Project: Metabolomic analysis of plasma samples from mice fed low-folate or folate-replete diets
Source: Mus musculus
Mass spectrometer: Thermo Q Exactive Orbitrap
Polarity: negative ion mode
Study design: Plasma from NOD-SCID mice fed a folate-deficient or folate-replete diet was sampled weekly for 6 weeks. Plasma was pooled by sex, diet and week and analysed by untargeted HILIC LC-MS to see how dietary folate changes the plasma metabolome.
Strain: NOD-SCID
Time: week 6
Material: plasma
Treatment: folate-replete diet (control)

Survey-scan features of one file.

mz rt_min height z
122.073 6.17 6.9e4 -
168.990 6.17 4.1e4 -
351.057 6.17 3.9e4 -
130.094 6.17 3.9e4 -
116.072 6.19 3.1e5 -
478.162 6.19 1.7e5 1
173.010 6.19 1.5e5 -
543.140 6.19 7.2e4 -
154.063 6.19 6.2e4 -
157.013 6.19 5.6e4 -
166.062 6.19 5.2e4 -
430.092 6.19 5.1e4 -
159.030 6.19 4.8e4 -
156.944 6.19 4.3e4 -
130.931 6.19 4.3e4 -
130.049 6.19 3.8e4 -
116.035 6.21 1.4e5 -
535.155 6.21 1.0e5 1
406.135 6.21 9.5e4 -
239.060 6.21 8.2e4 -
448.029 6.21 5.9e4 -
156.067 6.21 5.7e4 -
527.003 6.21 5.4e4 -
268.071 6.23 1.0e5 -
230.115 6.23 8.4e4 -
557.138 6.23 8.1e4 -
343.065 6.23 5.6e4 -
128.072 6.23 5.2e4 -
384.154 6.23 3.6e4 -
206.972 6.25 7.2e4 -
267.062 6.27 7.0e4 -
218.068 6.27 4.4e4 -
133.051 6.27 3.8e4 -
134.049 6.29 3.8e5 -
166.994 6.29 4.3e4 -
135.971 6.29 3.8e4 -
161.046 6.31 2.5e5 1
217.083 6.31 2.4e5 1
449.026 6.31 1.8e5 -
320.162 6.31 9.5e4 -
418.099 6.31 6.8e4 -
216.969 6.31 6.6e4 -
217.836 6.31 5.6e4 -
188.037 6.31 4.6e4 -
239.093 6.31 4.4e4 -
493.146 6.33 1.5e5 1
396.117 6.33 1.1e5 -
300.987 6.33 8.3e4 -
184.062 6.33 5.1e4 -
225.089 6.33 5.1e4 -
190.010 6.33 3.9e4 -
121.041 6.33 3.8e4 -
119.035 6.35 3.8e5 -
215.838 6.35 1.2e5 -
126.905 6.35 1.2e5 -
279.060 6.35 1.2e5 -
223.009 6.35 7.4e4 -
127.997 6.35 4.6e4 -
151.007 6.35 4.4e4 -
425.113 6.35 4.2e4 -
96.009 6.35 4.1e4 -
461.161 6.35 3.6e4 -
213.114 6.35 3.6e4 -
322.010 6.37 3.1e5 -
150.018 6.37 1.1e5 -
253.020 6.37 9.0e4 -
129.033 6.37 7.0e4 -
131.010 6.37 6.9e4 -
218.046 6.37 5.6e4 -
183.103 6.37 4.8e4 -
299.069 6.37 4.5e4 -
140.055 6.37 4.5e4 -
221.082 6.37 4.1e4 -
257.079 6.37 4.1e4 -
236.060 6.37 3.9e4 -
173.082 6.37 3.8e4 -
704.237 6.37 3.8e4 -
203.067 6.37 3.7e4 -
93.019 6.37 3.6e4 -
218.967 6.37 3.5e4 -
719.221 6.37 3.5e4 -
289.141 6.38 2.4e5 -
226.068 6.38 1.3e5 -
176.057 6.38 1.1e5 -
162.078 6.38 9.0e4 -
224.804 6.38 7.7e4 -
411.091 6.38 7.1e4 -
226.802 6.38 6.9e4 -
580.181 6.38 6.0e4 -
182.050 6.38 5.2e4 -
247.094 6.38 4.5e4 -
378.965 6.38 4.3e4 -
370.082 6.38 4.2e4 -
244.120 6.38 4.1e4 -
376.090 6.38 3.9e4 -
157.077 6.38 3.6e4 -
182.083 6.38 3.6e4 -
142.066 6.40 3.7e5 -
886.560 6.40 2.7e5 1
415.175 6.40 1.9e5 -
330.997 6.40 1.5e5 -
374.116 6.40 1.4e5 1
339.124 6.40 1.1e5 -
360.124 6.40 9.6e4 -
484.994 6.40 5.6e4 -
641.248 6.40 5.3e4 -
308.015 6.40 5.1e4 -
324.006 6.40 4.7e4 -
330.001 6.40 4.6e4 -
225.934 6.40 4.5e4 -
960.651 6.40 4.5e4 1
295.771 6.40 4.2e4 -
135.945 6.40 4.0e4 -
764.569 6.40 3.9e4 -
226.109 6.40 3.7e4 -
411.128 6.40 3.6e4 -
204.081 6.42 2.2e5 -
445.129 6.42 2.1e5 1
655.229 6.42 1.8e5 1
156.054 6.42 8.8e4 -
403.045 6.42 8.5e4 -
153.055 6.42 8.4e4 -
265.148 6.42 8.2e4 -
303.998 6.42 8.2e4 -
233.925 6.42 7.9e4 -
186.056 6.42 6.6e4 -
857.525 6.42 5.9e4 -
818.257 6.42 5.9e4 1
396.866 6.42 5.8e4 -
234.922 6.42 5.8e4 -
562.972 6.42 5.3e4 -
408.975 6.42 4.9e4 -
866.319 6.42 4.4e4 -
481.022 6.42 4.0e4 -
292.016 6.42 3.8e4 -
294.994 6.42 3.5e4 -
407.173 6.44 4.1e5 1
455.026 6.44 1.7e5 -
437.016 6.44 1.4e5 1
379.979 6.44 1.3e5 -
451.137 6.44 1.2e5 1
128.041 6.44 9.0e4 -
128.032 6.44 8.5e4 -
100.041 6.44 7.3e4 -
106.041 6.44 6.3e4 -
311.114 6.44 5.2e4 -
211.098 6.44 5.0e4 -
277.145 6.44 4.9e4 -
265.094 6.44 4.6e4 -
254.104 6.44 4.2e4 -
349.008 6.44 4.0e4 -
236.950 6.44 3.8e4 -
295.229 6.44 3.7e4 -
140.987 6.46 2.6e5 -
640.246 6.46 1.6e5 -
159.093 6.46 1.6e5 -
320.063 6.46 9.9e4 -
303.001 6.46 9.6e4 -
117.054 6.46 7.9e4 -
203.005 6.46 6.6e4 -
385.035 6.46 5.6e4 -
671.203 6.46 5.6e4 -
419.012 6.46 3.9e4 -
241.039 6.48 1.4e5 -
142.999 6.48 1.3e5 -
130.066 6.48 5.6e4 -
361.968 6.48 5.2e4 -
881.303 6.48 4.3e4 -
212.003 6.48 4.2e4 -
208.935 6.48 4.2e4 -
596.123 6.48 4.1e4 -
440.873 6.48 4.1e4 -
137.025 6.50 3.7e5 1
310.097 6.50 2.8e5 -
203.096 6.50 6.9e4 -
203.008 6.50 5.6e4 -
416.167 6.50 4.4e4 -
253.050 6.52 1.5e5 -
380.130 6.52 4.5e4 -
197.958 6.52 4.5e4 -
203.158 6.52 4.0e4 -
243.018 6.54 2.4e5 -
265.057 6.54 1.9e5 1
190.055 6.54 5.5e4 -
170.083 6.54 5.2e4 -
338.896 6.54 3.9e4 -
323.010 6.54 3.8e4 -
467.111 6.54 3.8e4 -
324.073 6.54 3.7e4 -
473.119 6.54 3.6e4 -
185.046 6.54 3.6e4 -
201.114 6.56 6.7e4 -
311.101 6.56 3.5e4 -
348.088 6.58 3.1e5 -
125.900 6.58 1.9e5 -
182.013 6.58 1.6e5 -
328.024 6.58 1.5e5 -
392.127 6.58 1.1e5 -
316.111 6.58 9.4e4 -
292.892 6.58 9.1e4 -
310.903 6.58 5.5e4 -
281.032 6.58 5.4e4 -
372.972 6.58 4.3e4 -
361.039 6.60 4.3e4 -
495.120 6.62 3.2e5 1
331.030 6.62 6.0e4 -
414.109 6.62 4.4e4 -
194.058 6.62 4.0e4 -
238.987 6.62 4.0e4 -
424.173 6.62 3.8e4 -
145.062 6.64 3.9e4 -
467.142 6.64 3.9e4 -
121.051 6.64 3.8e4 -
181.088 6.64 3.5e4 -
229.156 6.66 9.4e4 -
301.141 6.66 6.7e4 -
220.937 6.66 4.9e4 -
240.891 6.66 4.1e4 -
439.016 6.66 3.9e4 -
144.031 6.68 3.8e5 1
82.030 6.68 4.5e4 -
317.996 6.68 4.4e4 -
192.034 6.68 4.0e4 -
320.896 6.68 4.0e4 -
126.020 6.70 2.3e5 -
142.051 6.70 7.0e4 -
185.057 6.70 4.6e4 -
242.079 6.72 2.7e5 1
124.985 6.72 4.3e4 -
173.540 6.72 3.9e4 -
340.105 6.74 3.6e4 -
303.120 6.76 3.9e5 1
294.766 6.76 2.2e5 -
308.078 6.76 1.6e5 1
292.768 6.76 1.3e5 -
180.053 6.76 8.2e4 -
127.052 6.76 7.6e4 -
159.078 6.76 6.1e4 -
79.957 6.78 1.4e5 -
367.152 6.78 1.1e5 1
187.867 6.78 6.3e4 -
74.025 6.78 5.5e4 -
411.116 6.78 5.1e4 -
186.017 6.78 4.6e4 -
186.047 6.78 4.3e4 -
320.012 6.78 3.7e4 -
376.935 6.80 2.2e5 1
301.006 6.80 1.2e5 -
116.036 6.80 1.0e5 -
141.067 6.80 9.7e4 -
202.969 6.80 8.9e4 -
187.025 6.80 7.8e4 -
83.014 6.80 5.7e4 -
134.028 6.80 5.6e4 -
229.033 6.80 5.2e4 -
261.150 6.80 4.8e4 -
374.088 6.80 3.9e4 -
335.116 6.82 2.7e5 1
163.067 6.82 1.4e5 -
203.054 6.82 7.6e4 -
169.088 6.82 5.9e4 -
312.113 6.82 5.0e4 -
247.064 6.82 4.5e4 -
346.082 6.82 4.3e4 -
269.213 6.82 3.9e4 -
224.093 6.82 3.8e4 -
352.106 6.82 3.7e4 -
444.973 6.82 3.7e4 -
101.025 6.84 3.5e5 -
367.038 6.84 3.3e5 1
223.009 6.84 1.5e5 -
264.088 6.84 1.2e5 -
145.051 6.84 1.1e5 -
130.051 6.84 8.8e4 -
344.017 6.84 7.9e4 -
334.120 6.84 6.7e4 -
127.040 6.84 6.3e4 -
336.080 6.84 5.7e4 -
312.732 6.84 4.4e4 -
499.185 6.84 4.4e4 -
249.025 6.84 4.4e4 -
389.134 6.84 4.2e4 -
91.040 6.84 4.1e4 -
146.974 6.84 3.7e4 -
107.050 6.84 3.6e4 -
298.048 6.84 3.5e4 -
345.013 6.86 3.3e5 1
113.025 6.86 3.1e5 -
93.046 6.86 2.4e5 -
225.036 6.86 2.0e5 -
125.991 6.86 1.9e5 -
173.057 6.86 1.9e5 -
199.038 6.86 1.6e5 -
291.090 6.86 1.6e5 -
298.957 6.86 1.5e5 -
122.976 6.86 1.3e5 -
143.035 6.86 1.2e5 -
190.044 6.86 1.2e5 -
203.068 6.86 8.8e4 -
201.035 6.86 6.6e4 -
136.992 6.86 6.4e4 -
71.014 6.86 6.4e4 -
387.078 6.86 5.9e4 -
311.043 6.86 5.6e4 -
223.083 6.86 5.3e4 -
97.030 6.86 5.0e4 -
445.015 6.86 4.6e4 -
224.032 6.86 4.3e4 -
224.888 6.86 4.2e4 -
222.099 6.86 4.0e4 -
159.018 6.86 3.8e4 -
353.127 6.86 3.8e4 -
256.094 6.86 3.7e4 -
124.996 6.88 2.1e5 -
267.035 6.88 2.0e5 -
167.035 6.88 1.7e5 -
79.957 6.88 1.7e5 -
278.125 6.88 1.6e5 -
296.764 6.88 1.3e5 -
374.150 6.88 1.0e5 -
289.017 6.88 7.2e4 -
241.010 6.88 6.5e4 -
431.105 6.88 5.9e4 -
203.042 6.88 5.8e4 -
349.113 6.88 5.8e4 -
285.046 6.88 5.7e4 -
201.018 6.88 5.7e4 -
106.981 6.88 5.4e4 -
222.890 6.88 5.2e4 -
365.136 6.88 4.4e4 -
133.051 6.88 4.1e4 -
435.076 6.88 3.8e4 -
290.093 6.88 3.7e4 -
454.912 6.88 3.6e4 -
305.019 6.88 3.6e4 -
144.958 6.88 3.5e4 -
131.035 6.89 1.5e5 -
234.935 6.89 8.8e4 -
300.987 6.89 8.7e4 -
124.986 6.89 8.1e4 -
163.052 6.89 7.3e4 -
266.039 6.89 5.8e4 -
371.093 6.89 5.6e4 -
366.995 6.89 5.6e4 -
225.969 6.89 5.3e4 -
179.002 6.89 5.2e4 -
318.998 6.89 5.1e4 -
163.007 6.89 4.8e4 -
125.025 6.89 4.7e4 -
96.985 6.89 4.3e4 -
569.167 6.89 3.6e4 -
219.019 6.89 3.6e4 -
422.990 6.89 3.6e4 -
245.067 6.91 7.8e4 -
285.800 6.91 7.4e4 -
236.932 6.91 6.9e4 -
199.098 6.91 6.0e4 -
172.993 6.91 4.2e4 -
224.028 6.91 4.0e4 -
174.017 6.91 3.8e4 -
172.008 6.93 3.2e5 -
369.062 6.93 2.2e5 1
173.093 6.93 1.0e5 -
158.083 6.93 6.1e4 -
317.019 6.93 5.5e4 -
265.045 6.95 2.2e5 -
185.869 6.95 5.9e4 -
869.126 6.95 5.8e4 -
183.042 6.95 5.7e4 -
146.083 6.97 4.4e5 1
216.099 6.97 2.7e5 -
868.550 6.97 9.6e4 -
257.115 6.97 6.3e4 -
320.048 6.97 4.6e4 -
305.038 6.97 3.8e4 -
102.056 6.99 9.5e4 -
230.104 7.01 2.6e5 1
284.034 7.01 4.2e4 -
303.766 7.01 3.7e4 -
173.958 7.03 2.6e5 1
221.067 7.03 6.6e4 -
103.015 7.03 4.1e4 -
298.762 7.03 3.8e4 -
174.955 7.05 1.8e5 -
155.947 7.05 1.4e5 1
161.010 7.05 1.2e5 -
233.925 7.05 7.1e4 -
197.013 7.07 4.4e4 -
156.945 7.09 8.4e4 -
128.072 7.11 1.8e5 -
206.047 7.11 1.4e5 -
215.068 7.11 7.6e4 -
189.077 7.11 6.7e4 -
197.082 7.11 6.4e4 -
315.097 7.11 4.4e4 -
75.009 7.13 2.3e5 -
298.914 7.13 1.0e5 -
143.047 7.13 9.0e4 -
355.099 7.13 4.2e4 -
470.010 7.13 3.7e4 -
